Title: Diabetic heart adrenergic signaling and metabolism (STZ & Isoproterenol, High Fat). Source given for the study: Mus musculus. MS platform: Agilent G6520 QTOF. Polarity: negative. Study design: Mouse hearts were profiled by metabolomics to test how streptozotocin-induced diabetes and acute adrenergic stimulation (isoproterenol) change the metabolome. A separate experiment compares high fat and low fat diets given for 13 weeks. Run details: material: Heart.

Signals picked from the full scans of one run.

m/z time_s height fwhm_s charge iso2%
599.529 91 2.3e3 28 - -
406.160 94 1.9e3 62 - -
122.969 99 5.0e3 16 - -
502.254 99 2.1e3 13 - -
486.252 99 2.0e3 8 - -
431.183 99 1.8e3 6 - -
345.093 100 7.5e3 10 1 54
388.136 100 3.8e3 8 1 50
233.002 100 2.0e3 99 - -
275.109 100 1.9e3 15 - -
432.264 100 1.8e3 13 - -
327.023 101 3.0e3 12 - -
339.036 101 2.3e3 13 1 60
116.967 101 2.1e3 11 - -
402.146 101 1.9e3 9 - -
501.266 101 1.8e3 9 - -
517.269 101 1.8e3 17 - -
247.045 102 7.5e3 11 1 37
274.055 102 5.8e3 10 1 42
487.285 102 3.6e3 24 - -
461.275 102 2.7e3 23 - -
331.106 102 2.4e3 11 - -
503.269 102 2.3e3 24 - -
233.044 102 2.1e3 13 - -
317.097 102 1.9e3 12 - -
529.284 103 2.5e3 13 - -
447.268 103 2.1e3 19 - -
515.280 103 2.1e3 17 - -
472.248 103 1.9e3 11 - -
488.264 103 1.8e3 8 - -
325.026 104 5.4e3 14 1 -
188.941 104 3.3e3 12 - -
433.298 104 3.2e3 8 - -
470.257 104 2.4e3 18 - -
141.018 106 4.1e3 15 - -
197.809 108 3.3e3 21 - -
407.283 111 2.0e3 20 - -
433.299 112 3.3e3 12 - -
195.812 116 2.4e3 23 - -
242.177 117 6.4e4 11 1 2
157.124 117 4.2e4 12 1 -
489.268 117 1.9e3 6 - -
389.294 118 1.2e4 16 1 -
621.320 118 5.6e3 20 1 48
226.180 118 2.2e3 16 - -
428.339 119 1.8e3 12 - -
214.145 119 1.8e3 15 - -
255.234 120 3.5e4 16 1 3
585.343 120 1.3e4 18 1 -
350.307 120 3.7e3 18 1 -
996.011 121 1.4e4 18 1 -
727.994 121 2.9e3 19 1 -
352.322 121 2.6e3 18 1 -
308.297 122 2.8e4 11 1 4
108.997 122 4.3e3 26 - -
338.307 122 2.4e3 8 1 -
223.134 123 3.2e3 18 - -
398.329 123 2.1e3 13 - -
334.312 124 9.8e3 9 1 -
391.290 124 3.6e3 13 - -
283.265 125 2.6e5 9 1 2
417.323 125 9.4e4 9 1 5
59.015 125 2.6e4 13 1 -
270.209 125 3.3e3 9 - -
581.960 125 1.9e3 19 - -
563.553 126 2.9e3 13 1 -
345.283 127 2.5e3 14 - -
322.309 127 2.0e3 5 - -
123.013 127 1.8e3 16 - -
345.286 128 2.7e3 6 - -
587.331 128 2.1e3 6 - -
366.338 129 9.4e4 7 1 4
599.235 129 7.2e3 11 1 -
348.328 129 6.5e3 6 1 -
551.344 129 5.8e3 6 1 -
329.289 129 5.6e3 11 1 -
479.179 129 3.3e3 11 1 -
641.574 129 3.2e3 7 1 30
473.384 129 3.1e3 7 1 -
601.245 129 2.2e3 6 - -
426.360 130 1.2e5 5 1 5
405.157 130 2.5e4 7 1 14
401.328 130 1.1e4 7 - -
285.100 130 9.4e3 6 1 -
223.029 130 7.8e3 5 1 17
239.060 130 5.5e3 6 - -
297.049 130 4.7e3 8 1 -
165.041 130 4.6e3 8 - -
313.076 130 3.8e3 4 - -
359.117 130 3.6e3 5 1 17
310.311 130 2.4e3 8 - -
412.343 130 2.3e3 6 1 -
371.068 130 2.1e3 5 - -
336.328 130 5.6e5 6 1 3
149.011 130 1.8e3 6 - -
533.397 130 1.8e3 7 - -
402.315 131 2.3e5 6 1 35
372.304 131 5.4e3 7 1 46
406.312 131 3.7e3 5 - -
509.362 131 2.8e3 8 1 42
